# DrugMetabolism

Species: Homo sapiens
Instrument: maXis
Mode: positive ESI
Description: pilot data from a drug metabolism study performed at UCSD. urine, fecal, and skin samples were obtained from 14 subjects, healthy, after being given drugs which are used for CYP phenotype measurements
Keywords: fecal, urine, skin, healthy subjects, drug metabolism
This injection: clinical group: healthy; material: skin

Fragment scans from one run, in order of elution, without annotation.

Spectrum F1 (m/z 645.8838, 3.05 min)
89.054(0.537), 102.064(0.146), 124.078(0.129), 133.082(1.000), 134.087(0.119), 155.098(0.237), 166.087(0.161), 177.110(0.688), 193.086(0.134), 210.115(0.120), 212.131(0.171), 219.125(0.114), 221.133(0.554), 243.150(0.214), 335.184(0.146), 637.380(0.166), 644.362(0.132), 645.884(0.482)

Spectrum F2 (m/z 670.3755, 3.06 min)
89.054(0.075), 133.081(0.132), 155.096(0.030), 166.086(0.034), 177.110(0.101), 188.101(0.062), 221.140(0.049), 243.151(0.029), 265.168(0.026), 353.199(0.028), 637.368(0.033), 659.386(0.064), 667.366(0.094), 667.898(0.196), 668.318(0.027), 668.348(0.031), 668.399(0.138), 670.375(1.000)

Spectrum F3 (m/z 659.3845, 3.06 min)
89.054(0.237), 124.077(0.118), 133.082(0.367), 144.077(0.159), 166.089(0.167), 177.109(0.155), 178.122(0.139), 181.046(1.000), 199.053(0.241), 243.154(0.159), 254.141(0.135), 343.099(0.204), 351.216(0.122), 622.040(0.125), 655.868(0.196), 656.352(0.227), 656.857(0.202), 657.358(0.122)

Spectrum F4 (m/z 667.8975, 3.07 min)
89.053(0.182), 131.074(0.135), 133.081(1.000), 155.094(0.182), 166.087(0.168), 177.109(0.663), 188.100(0.106), 199.122(0.157), 210.111(0.203), 221.142(0.203), 243.149(0.164), 265.166(0.224), 321.141(0.115), 337.200(0.106), 351.224(0.190), 659.383(0.234), 665.335(0.124), 666.333(0.199)

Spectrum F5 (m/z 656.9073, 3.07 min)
102.064(0.281), 133.081(0.997), 144.072(0.476), 155.096(0.208), 177.111(0.524), 181.045(1.000), 182.053(0.246), 188.101(0.208), 210.110(0.249), 221.139(0.508), 254.139(0.217), 325.198(0.198), 343.097(0.307), 351.166(0.192), 653.381(0.297), 654.374(0.294), 654.866(0.358), 655.350(0.731)

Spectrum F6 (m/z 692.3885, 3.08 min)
89.054(0.097), 133.081(0.095), 144.075(0.073), 155.099(0.033), 177.109(0.075), 188.100(0.033), 221.133(0.047), 276.150(0.032), 289.177(0.027), 351.216(0.051), 365.194(0.035), 367.206(0.033), 377.198(0.027), 681.395(0.040), 689.377(0.040), 689.907(0.205), 690.415(0.146), 692.389(1.000)

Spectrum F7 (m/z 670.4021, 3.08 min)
89.054(0.731), 133.082(1.000), 144.072(0.211), 146.092(0.183), 157.099(0.217), 166.088(0.245), 177.109(0.613), 190.111(0.173), 199.123(0.300), 221.137(0.306), 265.165(0.440), 325.195(0.149), 598.493(0.149), 600.460(0.167), 659.401(0.223), 667.903(0.415), 668.333(0.192), 668.400(0.489)

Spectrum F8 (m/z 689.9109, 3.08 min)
89.053(0.274), 124.082(0.195), 131.066(0.183), 133.083(1.000), 155.095(0.262), 165.092(0.207), 175.103(0.207), 177.110(0.680), 199.124(0.201), 221.135(0.216), 243.152(0.342), 298.183(0.210), 309.193(0.219), 365.189(0.204), 379.207(0.238), 681.386(0.189), 688.362(0.189), 689.909(0.814)

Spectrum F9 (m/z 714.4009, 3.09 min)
83.042(0.035), 89.052(0.039), 133.080(0.074), 155.097(0.030), 177.109(0.104), 195.097(0.026), 199.121(0.050), 219.128(0.028), 221.136(0.053), 254.140(0.046), 365.193(0.034), 365.229(0.025), 367.207(0.045), 703.409(0.058), 711.395(0.057), 711.922(0.141), 712.425(0.090), 714.401(1.000)

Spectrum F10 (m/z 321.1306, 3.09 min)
123.037(0.020), 123.076(0.020), 133.091(0.015), 155.104(0.020), 183.097(0.029), 200.086(0.016), 205.085(0.023), 215.067(0.016), 221.116(0.019), 243.091(0.017), 247.080(0.016), 265.092(0.026), 286.172(0.016), 287.195(0.017), 302.185(0.016), 319.117(0.125), 319.157(0.060), 321.130(1.000)

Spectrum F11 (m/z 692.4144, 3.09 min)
89.050(0.441), 117.085(0.516), 133.082(0.919), 157.097(0.441), 177.108(1.000), 221.136(0.708), 243.149(0.571), 337.195(0.522), 349.155(0.441), 350.221(0.342), 351.174(0.360), 351.204(0.664), 365.193(0.516), 367.205(0.664), 375.140(0.404), 379.216(0.385), 589.664(0.385), 689.922(0.410)

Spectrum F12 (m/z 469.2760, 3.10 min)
89.052(0.324), 131.067(0.120), 133.084(0.456), 155.097(0.155), 177.110(0.303), 185.120(0.140), 188.102(0.239), 221.137(0.208), 251.088(0.204), 261.108(0.575), 283.152(0.150), 284.150(0.115), 295.148(0.115), 305.159(0.144), 449.254(0.169), 466.265(0.132), 467.172(0.208), 467.258(1.000)

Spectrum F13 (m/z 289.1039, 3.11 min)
99.038(0.026), 117.048(0.018), 143.052(0.016), 161.036(0.016), 161.059(0.036), 169.093(0.023), 215.141(0.017), 219.091(0.016), 220.085(0.016), 221.106(0.018), 223.129(0.022), 229.073(0.018), 231.062(0.191), 233.066(0.027), 273.181(0.018), 282.150(0.020), 287.140(0.016), 289.103(1.000)

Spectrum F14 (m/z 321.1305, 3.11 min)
111.113(0.025), 116.075(0.020), 133.049(0.018), 149.095(0.024), 189.057(0.026), 193.071(0.026), 201.095(0.036), 207.094(0.023), 225.150(0.019), 235.091(0.018), 235.126(0.021), 243.110(0.028), 265.096(0.039), 287.167(0.030), 289.230(0.021), 319.113(0.108), 319.149(0.030), 321.130(1.000)

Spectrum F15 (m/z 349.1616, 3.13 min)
93.064(0.023), 95.077(0.023), 135.113(0.025), 139.077(0.026), 149.055(0.035), 159.082(0.024), 187.124(0.023), 192.056(0.024), 195.069(0.028), 233.147(0.028), 248.046(0.026), 253.108(0.024), 258.156(0.030), 273.146(0.044), 304.142(0.023), 320.147(0.024), 347.184(0.170), 349.161(1.000)

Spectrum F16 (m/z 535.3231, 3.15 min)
80.052(0.386), 89.055(1.000), 124.076(0.390), 133.082(0.953), 144.073(0.216), 155.096(0.482), 166.088(0.320), 168.105(0.340), 177.105(0.278), 199.125(0.297), 221.139(0.490), 265.160(0.336), 309.198(0.305), 323.182(0.460), 368.144(0.220), 533.228(0.305), 533.268(0.544), 533.310(0.587)

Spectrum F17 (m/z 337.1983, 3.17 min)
121.061(0.008), 125.092(0.013), 157.081(0.008), 195.134(0.007), 201.087(0.007), 207.097(0.013), 214.845(0.008), 221.149(0.007), 229.039(0.008), 267.082(0.010), 303.169(0.010), 313.044(0.007), 318.165(0.007), 319.190(0.011), 335.125(0.025), 335.181(0.166), 335.223(0.036), 337.199(1.000)

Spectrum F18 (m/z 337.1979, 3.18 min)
121.095(0.007), 125.093(0.007), 145.097(0.006), 149.055(0.016), 171.100(0.006), 223.093(0.007), 231.031(0.006), 265.137(0.011), 289.062(0.005), 317.193(0.006), 319.123(0.005), 320.189(0.006), 321.204(0.008), 326.127(0.005), 327.108(0.006), 335.133(0.036), 335.184(0.128), 337.198(1.000)

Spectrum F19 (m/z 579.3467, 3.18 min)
89.054(0.400), 102.060(0.093), 133.081(0.606), 146.088(0.124), 155.109(0.102), 166.087(0.134), 168.105(0.143), 177.110(0.432), 188.108(0.095), 199.122(0.119), 221.138(0.174), 232.126(0.117), 283.179(0.093), 309.199(0.093), 351.216(0.110), 367.209(0.137), 577.338(0.256), 579.347(1.000)

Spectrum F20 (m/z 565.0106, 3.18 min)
89.053(0.331), 123.039(0.157), 133.082(0.625), 146.089(0.205), 167.068(0.253), 177.110(0.680), 188.095(0.212), 221.137(0.253), 233.076(0.225), 249.145(0.242), 337.104(0.638), 337.194(0.191), 349.186(0.277), 351.177(0.259), 549.308(0.164), 562.330(0.174), 563.311(1.000), 563.346(0.973)

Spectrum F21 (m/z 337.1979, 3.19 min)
135.144(0.006), 163.120(0.006), 165.087(0.008), 181.120(0.007), 207.096(0.007), 223.093(0.007), 265.138(0.010), 267.123(0.007), 291.138(0.012), 295.110(0.005), 297.087(0.006), 303.196(0.006), 317.178(0.008), 319.188(0.007), 321.105(0.006), 335.182(0.100), 335.219(0.024), 337.197(1.000)

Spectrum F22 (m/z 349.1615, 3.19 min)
125.098(0.019), 163.106(0.015), 203.107(0.017), 210.118(0.015), 211.128(0.021), 234.083(0.020), 239.090(0.021), 281.186(0.018), 288.135(0.031), 289.068(0.022), 315.087(0.016), 317.674(0.018), 334.128(0.021), 334.213(0.017), 347.112(0.066), 347.154(0.033), 347.181(0.026), 349.162(1.000)

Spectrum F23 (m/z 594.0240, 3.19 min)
89.055(0.570), 102.062(0.191), 124.075(0.321), 133.080(1.000), 146.093(0.203), 155.093(0.230), 164.106(0.191), 167.067(0.230), 177.109(0.791), 179.068(0.212), 199.125(0.203), 233.078(0.388), 265.143(0.200), 365.191(0.176), 417.154(0.367), 577.326(0.224), 591.314(0.358), 592.321(0.191)

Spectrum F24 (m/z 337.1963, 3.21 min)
125.092(0.014), 143.106(0.015), 163.111(0.021), 165.085(0.014), 178.120(0.014), 191.106(0.027), 197.121(0.016), 215.022(0.021), 215.106(0.021), 226.065(0.014), 259.136(0.013), 303.192(0.013), 312.096(0.016), 317.172(0.014), 321.205(0.020), 335.182(0.333), 335.222(0.049), 337.196(1.000)

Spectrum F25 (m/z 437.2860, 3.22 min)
135.075(0.019), 145.047(0.028), 183.099(0.019), 234.156(0.023), 247.086(0.024), 249.149(0.023), 266.143(0.020), 274.176(0.020), 283.029(0.019), 331.184(0.026), 377.198(0.032), 377.230(0.027), 417.222(0.023), 419.274(0.019), 434.221(0.019), 434.246(0.020), 435.234(0.548), 437.286(1.000)

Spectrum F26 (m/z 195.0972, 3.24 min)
118.074(0.071), 121.095(0.078), 128.917(0.081), 135.036(0.173), 135.113(0.078), 151.045(0.075), 161.024(0.088), 164.075(0.102), 171.040(0.105), 172.978(0.071), 173.111(0.146), 177.135(0.088), 179.091(0.088), 179.114(0.081), 185.080(0.102), 186.092(0.108), 191.025(0.132), 195.097(1.000)

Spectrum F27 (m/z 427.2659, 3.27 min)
99.040(0.024), 125.094(0.020), 143.105(0.030), 155.102(0.034), 163.107(0.026), 177.053(0.022), 204.770(0.021), 207.101(0.028), 235.086(0.020), 259.157(0.020), 267.156(0.021), 275.123(0.026), 335.216(0.022), 351.210(0.023), 376.227(0.020), 425.208(0.213), 425.248(0.142), 427.268(1.000)

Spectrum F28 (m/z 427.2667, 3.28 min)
85.035(0.025), 124.081(0.020), 137.005(0.019), 143.104(0.030), 151.030(0.020), 171.090(0.020), 215.141(0.040), 221.069(0.021), 222.118(0.029), 237.076(0.019), 239.118(0.029), 270.128(0.036), 318.217(0.019), 347.161(0.021), 411.252(0.037), 425.216(0.121), 425.246(0.078), 427.266(1.000)

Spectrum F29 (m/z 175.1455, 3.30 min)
95.080(0.039), 97.983(0.050), 105.026(0.132), 107.085(0.096), 118.985(0.050), 119.080(0.059), 120.083(0.057), 121.097(0.059), 128.986(0.050), 133.096(0.256), 134.101(0.055), 143.069(0.292), 148.116(0.050), 152.074(0.196), 160.118(0.071), 161.077(0.050), 175.145(1.000)

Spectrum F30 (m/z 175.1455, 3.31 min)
83.078(0.057), 105.066(0.050), 108.030(0.078), 118.050(0.097), 121.068(0.071), 123.108(0.042), 133.050(0.083), 134.064(0.080), 141.080(0.123), 143.069(0.156), 143.109(0.052), 147.113(0.057), 152.017(0.061), 152.074(0.200), 155.069(0.059), 161.040(0.061), 161.079(0.156), 175.146(1.000)

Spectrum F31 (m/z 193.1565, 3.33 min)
105.022(0.076), 107.081(0.128), 109.060(0.082), 109.096(0.076), 119.082(0.177), 123.111(0.088), 133.097(0.497), 134.099(0.061), 135.112(0.945), 136.125(0.067), 146.037(0.064), 152.153(0.085), 161.059(0.085), 175.148(0.829), 176.148(0.073), 177.125(0.064), 179.083(0.091), 193.155(1.000)

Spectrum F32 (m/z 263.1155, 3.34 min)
139.033(0.032), 261.108(1.000), 263.114(0.303)

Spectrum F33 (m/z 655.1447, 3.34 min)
87.038(0.260), 89.055(0.746), 102.063(0.305), 124.075(0.251), 133.083(1.000), 146.090(0.508), 168.103(0.246), 177.109(0.846), 188.100(0.457), 199.121(0.276), 210.112(0.232), 221.137(0.654), 232.128(0.195), 243.154(0.378), 265.168(0.224), 337.104(0.219), 613.338(0.222), 653.385(0.384)

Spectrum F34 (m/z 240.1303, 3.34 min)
105.028(0.179), 163.072(1.000), 164.076(0.108)

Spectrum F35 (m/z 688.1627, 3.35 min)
87.041(0.241), 89.053(0.693), 124.077(0.823), 131.065(0.278), 133.084(1.000), 146.089(0.284), 155.094(0.571), 166.087(0.270), 168.107(0.296), 177.111(0.786), 188.102(0.420), 199.125(0.568), 221.137(0.898), 243.150(0.270), 254.143(0.319), 349.197(0.238), 361.126(0.220), 457.180(0.278)

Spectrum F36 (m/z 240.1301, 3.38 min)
105.028(0.176), 163.073(1.000), 164.076(0.114)

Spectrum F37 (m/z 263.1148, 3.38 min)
261.109(1.000), 263.113(0.293)

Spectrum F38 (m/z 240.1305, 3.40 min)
105.028(0.174), 163.072(1.000), 164.076(0.106)

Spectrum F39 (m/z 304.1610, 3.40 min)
83.079(0.558), 105.029(0.327), 166.053(0.599), 178.997(0.323), 191.059(0.350), 197.010(0.493), 225.096(0.654), 233.089(0.544), 236.117(0.323), 245.112(1.000), 247.087(0.442), 269.103(0.585), 286.151(0.498), 287.117(0.843), 295.090(0.447), 295.153(0.724), 296.163(0.346), 304.159(0.581)

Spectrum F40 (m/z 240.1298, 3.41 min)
105.028(0.201), 117.086(0.033), 163.072(1.000), 164.076(0.107)

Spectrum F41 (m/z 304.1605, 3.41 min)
81.064(0.792), 99.075(1.000), 105.026(0.389), 109.092(0.326), 157.049(0.701), 160.987(0.431), 166.055(0.674), 191.057(0.465), 197.011(0.868), 215.018(0.861), 229.072(0.951), 245.112(0.618), 247.086(0.951), 251.200(0.431), 284.224(0.333), 287.162(0.375), 295.154(0.868), 304.159(0.618)

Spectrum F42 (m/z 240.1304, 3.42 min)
105.029(0.185), 117.087(0.079), 163.072(1.000), 164.076(0.100)

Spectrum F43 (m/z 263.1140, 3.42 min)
261.108(1.000), 263.114(0.312)

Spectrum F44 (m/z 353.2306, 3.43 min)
97.059(0.054), 114.059(0.036), 149.126(0.029), 163.075(0.027), 171.049(0.027), 178.054(0.027), 197.079(0.028), 209.116(0.040), 231.135(0.045), 237.113(0.036), 241.199(0.041), 261.100(0.034), 275.172(0.032), 315.230(0.030), 323.083(0.027), 335.184(0.035), 351.215(0.294), 353.229(1.000)

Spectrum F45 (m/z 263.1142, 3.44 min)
261.109(1.000), 263.115(0.263)

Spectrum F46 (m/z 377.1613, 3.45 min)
197.080(0.034), 258.100(1.000), 259.101(0.058), 295.082(0.062), 375.219(0.062)

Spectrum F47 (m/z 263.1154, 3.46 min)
261.108(1.000), 263.115(0.271)

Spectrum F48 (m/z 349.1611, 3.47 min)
137.037(0.037), 149.054(0.158), 150.094(0.032), 155.105(0.048), 175.107(0.048), 181.048(0.065), 233.083(0.047), 242.071(0.032), 246.139(0.035), 266.215(0.033), 302.118(0.033), 303.188(0.044), 312.180(0.039), 331.190(0.049), 346.262(0.038), 347.145(0.182), 347.184(0.118), 349.164(1.000)

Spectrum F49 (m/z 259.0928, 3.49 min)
259.093(1.000)

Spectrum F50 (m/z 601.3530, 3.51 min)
107.044(0.135), 189.124(0.154), 283.168(1.000), 284.171(0.237)

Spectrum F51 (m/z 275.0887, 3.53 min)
105.030(0.067), 107.046(0.057), 111.075(0.062), 117.081(0.086), 119.097(0.086), 137.081(0.067), 147.113(0.143), 149.125(0.169), 171.039(0.081), 179.072(0.076), 182.094(0.057), 188.071(0.074), 235.170(0.083), 236.078(0.067), 244.120(0.059), 252.141(0.069), 273.266(0.062), 275.087(1.000)

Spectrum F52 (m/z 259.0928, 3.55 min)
259.093(1.000), 259.218(0.005)

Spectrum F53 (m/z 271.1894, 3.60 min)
79.047(0.080), 81.064(0.080), 93.065(0.112), 105.029(0.077), 111.079(0.086), 135.115(0.127), 144.085(0.104), 149.054(0.180), 158.077(0.089), 159.009(0.089), 203.027(0.098), 211.137(0.095), 226.099(0.092), 226.222(0.251), 247.096(0.098), 251.118(0.104), 253.183(0.080), 271.188(1.000)

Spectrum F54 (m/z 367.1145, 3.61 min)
111.110(0.047), 113.075(0.054), 125.056(0.117), 141.069(0.044), 180.986(0.106), 207.134(0.054), 221.111(0.048), 247.078(0.089), 295.117(0.052), 307.176(0.044), 311.137(0.048), 329.213(0.061), 347.185(0.048), 347.274(0.052), 365.138(0.177), 365.191(0.257), 365.228(0.180), 367.114(1.000)

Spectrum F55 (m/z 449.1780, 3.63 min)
133.061(0.013), 147.042(0.007), 149.051(0.009), 163.071(0.008), 165.082(0.007), 191.101(0.007), 193.122(0.014), 217.142(0.009), 227.119(0.010), 233.107(0.010), 245.141(0.015), 333.093(0.052), 349.209(0.007), 411.237(0.010), 429.246(0.017), 430.259(0.007), 447.269(0.072), 449.178(1.000)

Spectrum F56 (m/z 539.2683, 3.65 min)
125.095(0.013), 147.049(0.013), 179.104(0.014), 184.070(0.034), 243.158(0.011), 253.143(0.016), 299.159(0.011), 350.233(0.013), 443.274(0.013), 519.337(0.012), 523.328(0.012), 536.261(0.018), 536.295(0.013), 536.328(0.022), 536.365(0.011), 537.280(0.033), 537.347(0.062), 539.268(1.000)

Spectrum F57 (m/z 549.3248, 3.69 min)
165.089(0.007), 171.100(0.005), 191.097(0.005), 261.109(0.007), 309.198(0.006), 337.103(0.017), 338.095(0.007), 433.254(0.006), 512.374(0.005), 529.336(0.006), 533.313(0.010), 546.349(0.008), 547.250(0.012), 547.284(0.010), 547.363(0.113), 547.426(0.008), 549.324(1.000)

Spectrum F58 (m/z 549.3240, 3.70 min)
123.036(0.005), 153.093(0.005), 171.128(0.008), 217.139(0.006), 221.073(0.006), 309.170(0.007), 309.203(0.008), 327.146(0.006), 337.110(0.007), 347.176(0.006), 387.189(0.006), 405.202(0.008), 411.271(0.006), 431.272(0.007), 546.338(0.006), 547.286(0.028), 547.360(0.136), 549.326(1.000)

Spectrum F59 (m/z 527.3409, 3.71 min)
89.053(0.074), 101.055(0.062), 125.092(0.042), 127.106(0.054), 133.080(0.076), 145.083(0.146), 163.076(0.055), 163.107(0.050), 171.136(1.000), 172.139(0.117), 227.144(0.046), 233.072(0.047), 261.110(0.261), 291.194(0.061), 471.354(0.043), 489.352(0.054), 524.354(0.047), 527.343(0.168)

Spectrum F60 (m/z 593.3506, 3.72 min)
321.204(0.006), 353.099(0.019), 379.207(0.006), 591.316(0.028), 593.351(1.000)
